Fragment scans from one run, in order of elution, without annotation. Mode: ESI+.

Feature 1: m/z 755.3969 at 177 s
Intense (over 30%): 229.139 / 440.246 / 212.086 / 244.114
Moderate (10 to 30%): 171.056 / 301.139 / 86.066 / 755.397 / 129.077 / 70.032 / 441.248 / 155.058 / 184.088 / 243.119 / 230.142 / 169.113 / 226.101 / 189.067 / 227.087 / 115.060 / 356.209 / 120.054 / 230.097 / 127.061 / 301.176 / 245.111
Faint (up to 10%): 343.189 / 302.157 / 211.127 / 314.162 / 201.104 / 183.129 / 753.452 / 428.228 / 527.243 / 284.150

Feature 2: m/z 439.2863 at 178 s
Intense (over 30%): 229.139 / 326.197
Moderate (10 to 30%): 183.129 / 70.031 / 211.126 / 230.142 / 327.201 / 86.065
Faint (up to 10%): 126.029 / 98.031 / 129.077 / 226.138 / 195.094 / 184.132 / 120.055 / 169.112 / 167.097 / 136.051 / 116.044 / 212.128 / 197.109 / 217.117 / 84.049 / 328.202 / 389.211 / 213.106 / 104.024 / 439.288 / 71.035 / 231.147 / 110.044 / 155.132 / 226.102 / 279.123 / 308.185

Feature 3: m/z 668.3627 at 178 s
Intense (over 30%): 229.139 / 212.086 / 440.246
Moderate (10 to 30%): 184.088 / 441.248 / 230.142 / 201.105
Faint (up to 10%): 70.032 / 343.188 / 171.055 / 244.115 / 129.076 / 213.088 / 155.059 / 326.163 / 309.137 / 195.058 / 183.130 / 86.066 / 423.219 / 167.060 / 115.059 / 120.054 / 226.101 / 189.067 / 601.295 / 229.106 / 127.060 / 286.128 / 264.119 / 327.160 / 143.059 / 245.103 / 147.053 / 86.029 / 285.144

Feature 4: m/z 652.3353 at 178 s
Intense (over 30%): 279.121 / 211.127 / 183.130
Moderate (10 to 30%): 427.249 / 136.051 / 652.332 / 70.032 / 244.114 / 442.193 / 280.124 / 233.114 / 129.076 / 171.056 / 261.109 / 374.200 / 86.065 / 155.059 / 226.102
Faint (up to 10%): 189.068 / 120.054 / 169.112 / 230.098 / 217.114 / 115.060 / 212.131 / 539.247 / 143.058 / 229.139 / 143.094 / 187.089 / 127.062 / 326.197 / 227.088 / 245.113 / 428.250 / 226.139

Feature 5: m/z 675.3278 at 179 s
Intense (over 30%): 244.114 / 227.086 / 196.042 / 116.044 / 217.116 / 226.138 / 277.073 / 189.068 / 263.125 / 70.032 / 129.077 / 171.056 / 226.102 / 155.059 / 245.114 / 127.062 / 86.065 / 120.056 / 183.129 / 259.061 / 230.098 / 167.060 / 143.094 / 326.161
Moderate (10 to 30%): 185.073 / 673.337 / 197.111 / 286.129 / 169.112 / 314.161 / 86.030 / 136.052 / 115.059 / 187.087 / 356.106 / 215.123

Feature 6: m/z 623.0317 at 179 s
Intense (over 30%): 623.032 / 540.005 / 477.986
Moderate (10 to 30%): 558.016 / 393.963 / 475.991 / 455.984 / 415.967 / 413.970
Faint (up to 10%): 331.944 / 541.009 / 351.951 / 229.139 / 129.077 / 326.198 / 289.931 / 457.979 / 291.927 / 171.056 / 353.946 / 395.961 / 269.923

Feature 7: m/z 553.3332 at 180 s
Intense (over 30%): 326.198 / 229.139
Moderate (10 to 30%): 200.121 / 327.201 / 230.142
Faint (up to 10%): 70.031 / 228.118 / 126.030 / 155.095 / 86.065 / 183.093 / 195.094 / 201.124 / 141.078 / 325.177 / 328.203 / 129.077 / 183.129 / 110.043 / 167.096 / 120.054 / 98.031 / 155.059 / 211.127 / 266.137 / 213.105

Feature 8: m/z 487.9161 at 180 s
Intense (over 30%): 116.044 / 227.086 / 129.077 / 226.139 / 169.113
Moderate (10 to 30%): 70.032 / 136.051 / 84.050 / 120.054 / 389.178 / 217.117 / 197.109 / 245.113 / 263.126 / 389.210 / 326.162 / 240.119
Faint (up to 10%): 102.026 / 258.131 / 181.114 / 115.059 / 84.013 / 371.169 / 86.065 / 181.077 / 233.113 / 241.103 / 376.163 / 195.095 / 371.199 / 215.105 / 486.233 / 261.109 / 355.191 / 209.073 / 117.047

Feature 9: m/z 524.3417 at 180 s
Intense (over 30%): 169.112 / 197.110
Moderate (10 to 30%): 213.142 / 185.145 / 312.181 / 116.044 / 310.202
Faint (up to 10%): 70.031 / 170.116 / 215.121 / 198.113 / 86.065 / 211.127 / 120.054 / 136.051 / 311.205 / 233.113 / 183.130 / 214.146 / 129.077 / 409.274 / 313.184 / 261.110 / 72.047 / 217.118 / 186.148 / 263.125 / 245.113 / 110.044 / 229.139 / 155.059 / 381.279 / 425.271 / 171.056 / 296.185 / 201.105

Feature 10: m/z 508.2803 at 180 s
Intense (over 30%): 244.151 / 136.051 / 217.117 / 337.214 / 365.210 / 233.113 / 155.059 / 183.130 / 261.109
Moderate (10 to 30%): 245.113 / 120.054 / 252.120 / 70.032 / 226.139 / 147.090 / 129.077 / 426.746 / 508.281 / 338.217 / 304.681 / 218.120 / 240.156 / 245.154 / 484.289 / 366.214
Faint (up to 10%): 427.249 / 408.185 / 137.055 / 234.115 / 262.114 / 399.197 / 147.020 / 302.155 / 378.218 / 127.061 / 130.061

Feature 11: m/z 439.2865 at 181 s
Intense (over 30%): 183.129 / 211.127 / 229.138
Moderate (10 to 30%): 326.197 / 116.044 / 70.032 / 86.066 / 184.133 / 324.218 / 212.130
Faint (up to 10%): 439.287 / 230.142 / 126.029 / 98.031 / 327.201 / 120.054 / 129.077 / 136.051 / 325.222 / 226.140 / 165.033 / 167.133 / 155.132 / 231.097 / 255.156 / 117.047 / 213.137 / 217.115 / 182.062 / 71.034 / 342.231 / 84.049

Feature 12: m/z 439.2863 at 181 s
Intense (over 30%): 183.129 / 211.127 / 229.139
Moderate (10 to 30%): 70.032 / 116.044 / 86.065 / 326.197 / 212.130 / 184.133
Faint (up to 10%): 324.218 / 126.029 / 230.142 / 439.286 / 98.031 / 327.201 / 325.221 / 255.156 / 120.055 / 155.133 / 136.051 / 129.077 / 185.139 / 167.132 / 117.047 / 71.035 / 213.135

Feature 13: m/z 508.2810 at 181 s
Intense (over 30%): 229.138 / 136.051 / 244.151 / 217.117 / 337.214
Moderate (10 to 30%): 365.210 / 183.130 / 230.142 / 155.059 / 261.110 / 233.113 / 120.054 / 70.032 / 245.114 / 249.145 / 252.120 / 226.139
Faint (up to 10%): 129.077 / 147.089 / 338.217 / 426.746 / 304.681 / 245.154 / 484.289 / 508.280 / 218.120 / 240.156 / 137.055 / 366.214 / 427.249 / 408.186 / 86.065 / 399.196 / 211.126 / 454.297 / 262.113

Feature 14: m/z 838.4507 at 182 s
Intense (over 30%): 594.325 / 838.450 / 365.211 / 337.214 / 230.097 / 595.328
Moderate (10 to 30%): 609.340 / 183.130 / 366.213 / 252.120 / 245.113 / 610.341 / 338.217 / 155.059
Faint (up to 10%): 577.297 / 581.344 / 217.116 / 741.397 / 440.246 / 596.330 / 428.209 / 512.286 / 399.195 / 211.127 / 244.115 / 189.068 / 171.056 / 462.269 / 231.100 / 229.139 / 342.174 / 821.427 / 578.300 / 120.054 / 127.061 / 240.156

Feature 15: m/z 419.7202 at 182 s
Intense (over 30%): 230.098 / 155.059 / 337.213 / 183.129 / 217.116 / 70.032
Moderate (10 to 30%): 245.114 / 213.070 / 399.196 / 365.209 / 252.120 / 240.156 / 133.036 / 120.054 / 338.218 / 86.066 / 231.101 / 129.077
Faint (up to 10%): 127.061 / 138.103 / 116.044 / 218.119 / 136.051 / 400.200 / 167.050 / 253.119 / 156.059 / 110.043 / 184.133 / 211.125 / 257.115 / 84.049 / 366.211 / 115.059 / 371.202 / 224.123

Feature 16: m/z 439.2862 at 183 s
Intense (over 30%): 183.129 / 211.127 / 229.139
Moderate (10 to 30%): 70.031 / 116.044 / 86.065 / 326.198 / 184.133 / 212.130
Faint (up to 10%): 324.218 / 98.031 / 126.030 / 230.142 / 439.287 / 327.201 / 185.143 / 255.156 / 325.222 / 117.047 / 155.132 / 120.055 / 71.034 / 167.133 / 213.138 / 129.078 / 296.221 / 87.068

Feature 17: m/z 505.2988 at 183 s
Intense (over 30%): 229.139 / 136.051
Moderate (10 to 30%): 230.142 / 70.032 / 249.145
Faint (up to 10%): 183.130 / 86.065 / 155.059 / 217.116 / 129.077 / 244.151 / 120.054 / 337.213 / 137.054 / 211.090 / 226.139 / 250.148 / 116.043 / 127.061 / 167.061 / 245.114 / 365.211 / 132.078 / 252.120 / 141.078 / 233.114 / 119.022 / 184.134 / 84.049 / 277.144 / 185.073 / 147.089 / 110.043 / 261.111 / 171.057 / 240.159

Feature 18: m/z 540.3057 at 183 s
Intense (over 30%): 215.122 / 200.121
Moderate (10 to 30%): 308.186 / 216.125 / 537.302 / 155.095 / 228.118 / 183.093
Faint (up to 10%): 70.032 / 409.236 / 86.065 / 201.124 / 316.177 / 391.228 / 141.079 / 183.129 / 211.127 / 195.094 / 426.265 / 129.077 / 519.288 / 230.098 / 538.305 / 417.734 / 410.239 / 294.170 / 312.181 / 155.059 / 120.055 / 217.120 / 126.066 / 302.158 / 365.212 / 171.092 / 116.044 / 169.112

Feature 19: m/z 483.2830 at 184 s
Intense (over 30%): 215.122
Moderate (10 to 30%): 183.129 / 211.127 / 70.031 / 308.186 / 216.125
Faint (up to 10%): 86.066 / 409.238 / 391.228 / 116.043 / 129.077 / 169.112 / 195.093 / 316.177 / 120.054 / 312.181 / 126.029 / 230.097 / 440.246 / 294.169 / 136.052 / 84.013 / 212.085 / 365.208 / 309.189 / 197.110 / 155.060 / 426.267 / 421.275 / 212.129 / 126.066 / 167.097 / 313.139 / 229.139 / 199.090 / 227.085

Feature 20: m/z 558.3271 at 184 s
Intense (over 30%): 360.183 / 263.126
Moderate (10 to 30%): 361.186 / 264.129
Faint (up to 10%): 70.031 / 171.128 / 126.029 / 195.094 / 199.126 / 362.189 / 167.097 / 166.065 / 98.031 / 265.132 / 120.055 / 72.048 / 213.106 / 229.139 / 217.116

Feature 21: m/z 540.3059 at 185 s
Intense (over 30%): 215.122 / 200.121
Moderate (10 to 30%): 308.186 / 216.126 / 537.302 / 86.065
Faint (up to 10%): 201.107 / 409.238 / 228.118 / 183.093 / 155.096 / 70.032 / 316.176 / 183.130 / 211.126 / 391.227 / 141.078 / 195.094 / 426.266 / 129.077 / 120.055 / 310.145 / 230.098 / 538.307 / 199.089 / 116.044 / 155.060 / 169.112 / 417.734 / 244.115 / 519.290 / 312.181 / 493.271 / 217.119 / 171.092 / 440.245

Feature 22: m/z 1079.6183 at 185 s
Intense (over 30%): 852.487 / 1079.616 / 853.491 / 638.351
Moderate (10 to 30%): 865.481 / 854.491 / 866.477 / 308.187 / 409.239 / 639.354 / 537.302
Faint (up to 10%): 620.344 / 867.481 / 764.433 / 834.474 / 765.430 / 215.122 / 228.118 / 636.369 / 244.114 / 391.227 / 325.177 / 848.461 / 341.173 / 309.189 / 545.294 / 189.068 / 183.131 / 847.471 / 200.123 / 316.175 / 640.356 / 326.193 / 755.432 / 527.282 / 835.460

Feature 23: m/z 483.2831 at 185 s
Intense (over 30%): 215.122
Moderate (10 to 30%): 211.127 / 183.129 / 70.031 / 308.186 / 216.125 / 86.065
Faint (up to 10%): 409.238 / 169.112 / 129.076 / 312.182 / 116.044 / 391.225 / 294.170 / 426.266 / 120.054 / 126.029 / 316.175 / 195.095 / 230.098 / 212.127 / 440.246 / 155.059 / 421.273 / 226.138 / 84.050 / 101.042 / 313.140 / 98.031 / 410.241 / 127.061 / 84.013 / 199.089 / 245.116 / 309.189 / 365.210

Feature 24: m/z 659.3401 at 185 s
Intense (over 30%): 229.139 / 244.114 / 171.056 / 344.171 / 183.130 / 129.078 / 155.059 / 70.031 / 120.054 / 169.077 / 127.060 / 227.087 / 211.126 / 226.102 / 169.111 / 86.066 / 263.125 / 199.089 / 245.111 / 233.113
Moderate (10 to 30%): 217.116 / 115.060 / 143.094 / 136.052 / 141.078 / 171.092 / 189.071 / 229.101 / 226.137 / 341.173 / 230.100 / 187.087 / 284.112 / 110.043 / 268.152 / 86.029

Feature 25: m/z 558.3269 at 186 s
Intense (over 30%): 263.125 / 360.183
Moderate (10 to 30%): 361.186 / 264.129
Faint (up to 10%): 70.031 / 171.128 / 126.029 / 195.094 / 199.125 / 167.097 / 362.189 / 166.065 / 265.131 / 98.030 / 72.047 / 120.054 / 229.139 / 217.116 / 136.051 / 213.105 / 183.129 / 172.131 / 169.112

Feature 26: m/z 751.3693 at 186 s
Intense (over 30%): 489.231 / 751.369 / 263.125 / 326.162 / 261.110
Moderate (10 to 30%): 490.234 / 233.113 / 360.184 / 166.065 / 197.110 / 169.112 / 461.236 / 392.175 / 264.129 / 136.051 / 209.074 / 588.300 / 327.164
Faint (up to 10%): 70.032 / 374.163 / 342.172 / 262.113 / 361.187 / 181.078 / 343.186 / 120.055 / 462.239 / 491.239 / 227.086 / 234.115 / 390.158 / 293.102 / 589.305 / 229.102 / 244.113 / 298.166

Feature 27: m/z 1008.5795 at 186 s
Intense (over 30%): 779.469 / 1008.580 / 680.400 / 780.473 / 567.314
Moderate (10 to 30%): 681.402 / 468.242 / 581.330 / 339.194 / 226.102 / 781.473 / 438.267 / 230.098 / 652.403
Faint (up to 10%): 568.316 / 325.178 / 751.475 / 329.172 / 244.115 / 189.068 / 682.405 / 341.174 / 171.057 / 752.479 / 582.333 / 469.247 / 640.369 / 326.196 / 539.311 / 653.401 / 70.032 / 243.128 / 439.268 / 155.059 / 197.111 / 666.387

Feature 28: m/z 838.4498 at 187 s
Intense (over 30%): 838.450 / 594.323 / 365.210 / 337.214
Moderate (10 to 30%): 230.097 / 595.326 / 609.339 / 252.121 / 366.213 / 183.129 / 155.059
Faint (up to 10%): 245.113 / 577.296 / 338.218 / 244.115 / 610.339 / 581.344 / 217.117 / 189.067 / 440.245 / 171.056 / 70.032 / 821.425 / 596.326 / 399.198 / 226.103 / 120.055 / 127.061 / 211.127 / 229.139 / 341.173 / 86.065 / 231.100 / 263.127 / 326.198 / 741.398

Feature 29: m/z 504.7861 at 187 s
Intense (over 30%): 230.097 / 155.059 / 70.031
Moderate (10 to 30%): 129.077 / 86.065 / 468.243 / 136.051 / 213.069 / 229.139 / 226.102 / 183.129 / 120.055 / 127.062 / 116.044 / 339.195 / 231.101 / 215.122 / 197.110 / 213.143 / 175.099 / 211.128 / 261.109
Faint (up to 10%): 159.069 / 156.056 / 169.112 / 325.179 / 217.117 / 171.056 / 244.114 / 233.113 / 438.265 / 268.150 / 263.126 / 245.116 / 84.049 / 110.043

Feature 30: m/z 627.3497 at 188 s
Intense (over 30%): 383.222 / 229.139 / 286.164
Moderate (10 to 30%): 155.059 / 217.117 / 627.350 / 384.225 / 245.113 / 230.142 / 337.215
Faint (up to 10%): 530.297 / 183.129 / 624.034 / 287.167 / 70.032 / 127.061 / 365.211 / 252.120 / 120.055 / 270.132 / 399.195 / 246.116 / 484.290 / 263.126 / 240.153 / 512.282 / 531.297 / 218.119 / 268.152 / 211.127 / 385.227 / 338.217 / 302.139 / 156.062 / 129.077 / 244.113

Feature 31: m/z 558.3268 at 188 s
Intense (over 30%): 360.183 / 263.126
Moderate (10 to 30%): 361.186 / 264.129
Faint (up to 10%): 70.031 / 206.100 / 171.128 / 229.139 / 195.094 / 199.125 / 126.029 / 362.190 / 129.077 / 120.054 / 167.096 / 98.031 / 183.130 / 86.065 / 155.059 / 136.052 / 217.117 / 197.109 / 166.065 / 72.048 / 169.113 / 171.055 / 265.130 / 213.107 / 211.126 / 116.045 / 127.061 / 201.106 / 327.201 / 245.110 / 305.177 / 226.102

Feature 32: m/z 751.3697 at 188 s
Intense (over 30%): 263.126 / 489.231 / 751.369 / 326.160 / 261.109 / 233.113 / 360.184 / 169.113 / 197.110 / 166.065 / 490.234
Moderate (10 to 30%): 70.032 / 136.051 / 155.059 / 244.113 / 171.055 / 461.238 / 120.054 / 227.087 / 209.074 / 189.068 / 86.065 / 183.130 / 344.172 / 588.304 / 342.172 / 129.076 / 264.129 / 226.104 / 211.127 / 341.170 / 374.164 / 217.114 / 392.172 / 181.077 / 245.109

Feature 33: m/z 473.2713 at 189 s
Intense (over 30%): 229.138 / 217.117
Moderate (10 to 30%): 70.031 / 230.142 / 120.054
Faint (up to 10%): 245.114 / 218.120 / 183.130 / 376.213 / 155.060 / 86.065 / 231.144 / 129.077 / 246.116 / 127.061 / 473.273 / 279.160 / 71.035 / 377.215 / 148.053 / 121.058

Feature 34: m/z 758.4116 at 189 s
Intense (over 30%): 344.173 / 588.302
Moderate (10 to 30%): 227.087 / 345.176 / 217.117 / 245.113 / 589.305 / 268.152
Faint (up to 10%): 199.089 / 758.411 / 491.247 / 229.102 / 247.115 / 387.232 / 326.161 / 471.220 / 415.228 / 70.032 / 228.090 / 171.092 / 659.341 / 346.178 / 218.120 / 316.155 / 246.116 / 590.308 / 169.076 / 492.251 / 269.156 / 273.147 / 660.344 / 472.223 / 120.054 / 342.172 / 143.094 / 374.164

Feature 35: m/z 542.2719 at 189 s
Intense (over 30%): 263.125
Moderate (10 to 30%): 169.112 / 70.031 / 264.129 / 136.051 / 226.139 / 129.077 / 197.110 / 405.175 / 326.161 / 217.116
Faint (up to 10%): 120.054 / 84.049 / 166.065 / 519.257 / 341.172 / 181.077 / 240.119 / 245.113 / 215.122 / 261.110 / 209.075 / 519.759 / 311.147 / 102.026 / 170.116 / 510.252 / 195.094 / 181.114 / 389.212 / 502.233 / 505.259 / 277.073 / 115.059 / 323.162 / 510.754

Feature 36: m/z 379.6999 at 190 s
Intense (over 30%): 217.117 / 245.113 / 227.086 / 199.089 / 268.152 / 70.032
Moderate (10 to 30%): 344.172 / 143.094 / 171.091 / 229.102 / 120.054 / 72.047 / 118.059 / 169.076 / 183.093 / 218.120 / 169.112 / 102.026 / 246.116
Faint (up to 10%): 326.163 / 141.078 / 316.155 / 197.110 / 84.013 / 269.157 / 342.173 / 228.087 / 273.147 / 345.177 / 374.164 / 247.116 / 194.105 / 298.140 / 230.108 / 244.114 / 115.060

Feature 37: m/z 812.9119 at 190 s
Intense (over 30%): 812.911 / 263.125
Moderate (10 to 30%): 264.128 / 166.065 / 681.843 / 326.162 / 405.174 / 682.346 / 588.302
Faint (up to 10%): 341.173 / 169.112 / 374.164 / 649.301 / 780.908 / 392.173 / 129.076 / 226.139 / 781.415 / 682.844 / 244.115 / 197.110 / 209.075 / 714.383 / 70.032 / 120.054 / 189.067 / 589.303 / 781.911 / 217.113 / 351.195 / 155.059 / 84.050 / 181.077 / 245.112 / 667.847 / 809.431

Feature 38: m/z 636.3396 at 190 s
Intense (over 30%): 233.113 / 261.110
Moderate (10 to 30%): 376.178 / 244.114 / 120.054 / 233.149 / 279.121 / 261.145 / 116.044 / 70.032 / 234.116 / 136.051 / 262.113 / 183.129 / 263.124 / 211.127
Faint (up to 10%): 377.182 / 155.059 / 86.065 / 337.215 / 358.206 / 245.115 / 217.116 / 147.054 / 171.055 / 169.112 / 129.077 / 115.059 / 365.208 / 209.075 / 234.151 / 196.053 / 197.110 / 143.094 / 351.197 / 227.087

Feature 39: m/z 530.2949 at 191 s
Intense (over 30%): 229.139 / 155.059
Moderate (10 to 30%): 127.061 / 230.142
Faint (up to 10%): 70.031 / 284.126 / 120.054 / 302.139 / 156.062 / 183.130 / 217.117 / 376.215 / 274.142 / 128.064 / 245.114 / 530.295 / 399.196 / 371.200 / 285.129 / 231.145 / 256.131 / 303.141

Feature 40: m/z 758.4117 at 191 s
Intense (over 30%): 344.172
Moderate (10 to 30%): 588.302 / 227.087 / 217.117 / 345.176 / 245.113 / 589.305 / 268.152
Faint (up to 10%): 199.089 / 758.411 / 491.246 / 229.103 / 326.161 / 247.114 / 70.032 / 415.228 / 387.233 / 171.092 / 229.139 / 218.120 / 471.219 / 228.089 / 659.342 / 120.055 / 346.178 / 246.118 / 316.156 / 492.250 / 590.307 / 169.077 / 155.059 / 269.154 / 244.114 / 756.402 / 263.127 / 273.146

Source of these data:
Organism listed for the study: Skin microbe isolates
Mass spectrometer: impact HD
Sample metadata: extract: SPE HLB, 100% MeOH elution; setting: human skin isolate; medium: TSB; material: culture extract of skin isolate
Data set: Human Skin Microbiome Isolates
Keywords: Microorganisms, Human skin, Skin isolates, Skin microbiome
